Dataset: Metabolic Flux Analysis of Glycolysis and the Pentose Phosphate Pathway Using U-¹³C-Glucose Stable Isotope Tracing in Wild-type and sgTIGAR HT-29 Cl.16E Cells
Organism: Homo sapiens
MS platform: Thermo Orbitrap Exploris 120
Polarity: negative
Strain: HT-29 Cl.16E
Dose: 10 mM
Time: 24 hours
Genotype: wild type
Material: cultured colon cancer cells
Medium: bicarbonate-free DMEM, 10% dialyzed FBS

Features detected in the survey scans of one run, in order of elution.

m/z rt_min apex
165.075 2.30 7.4e5
244.985 2.30 2.4e5
243.062 2.31 7.4e5
112.052 2.31 5.2e5
208.065 2.31 4.9e5
70.030 2.31 2.9e5
153.031 2.31 2.3e5
364.282 2.32 6.7e5
160.007 2.32 3.8e5
293.175 2.32 2.3e5
200.050 2.32 2.0e5
272.099 2.32 6.2e5
377.123 2.32 2.0e5
209.155 2.33 7.2e5
436.240 2.33 6.5e5
600.247 2.33 4.8e5
299.138 2.33 4.6e5
208.065 2.33 4.2e5
168.989 2.33 3.6e5
253.145 2.33 3.3e5
131.084 2.33 3.2e5
359.150 2.33 2.8e5
534.217 2.33 2.2e5
307.047 2.33 2.0e5
365.167 2.33 1.0e6
447.170 2.33 8.7e5
518.244 2.33 6.9e5
188.046 2.33 4.5e5
378.120 2.33 3.7e5
85.004 2.33 3.5e5
496.249 2.33 2.2e5
216.068 2.33 2.0e5
449.194 2.33 2.0e5
202.079 2.34 8.3e5
343.172 2.34 4.3e5
529.173 2.34 4.3e5
376.096 2.34 3.7e5
203.087 2.34 4.4e5
131.084 2.34 3.3e5
425.176 2.34 2.8e5
682.249 2.34 2.4e5
265.148 2.34 2.3e5
246.028 2.34 2.0e5
616.220 2.35 2.1e5
116.929 2.35 4.8e5
288.077 2.35 4.8e5
134.047 2.35 2.5e5
120.032 2.35 2.1e5
114.056 2.35 2.7e5
294.094 2.36 3.4e5
201.026 2.38 1.2e6
116.929 2.38 4.0e5
458.100 2.38 2.8e5
131.091 2.39 1.4e6
201.025 2.40 1.2e6
143.991 2.40 4.5e5
305.023 2.40 3.0e5
223.020 2.40 2.2e5
164.072 2.41 1.4e6
387.026 2.41 2.1e5
119.947 2.41 2.6e5
181.051 2.44 6.5e5
214.016 2.45 1.3e6
168.025 2.45 4.7e5
318.001 2.46 2.0e5
166.018 2.47 6.3e5
117.958 2.47 2.3e5
524.019 2.47 2.0e5
189.971 2.48 4.3e5
289.010 2.48 2.7e5
116.929 2.49 4.0e5
168.025 2.50 9.3e5
166.018 2.50 5.7e5
141.017 2.50 1.7e6
301.063 2.50 2.1e5
367.092 2.51 2.5e5
112.052 2.51 4.1e5
239.070 2.51 2.5e5
168.989 2.52 3.6e5
157.037 2.52 3.5e5
299.138 2.52 3.0e5
447.170 2.52 2.9e5
141.017 2.52 1.6e6
215.065 2.52 8.7e5
272.099 2.52 4.1e5
131.084 2.52 3.4e5
436.240 2.52 2.2e5
359.150 2.52 2.1e5
209.155 2.53 5.8e5
365.167 2.53 4.5e5
188.046 2.53 4.2e5
119.947 2.53 3.0e5
201.071 2.53 2.1e5
194.906 2.53 2.1e5
202.079 2.53 9.5e5
116.929 2.53 7.0e5
288.077 2.53 3.5e5
520.167 2.53 2.3e5
213.094 2.53 3.3e5
343.172 2.53 2.7e5
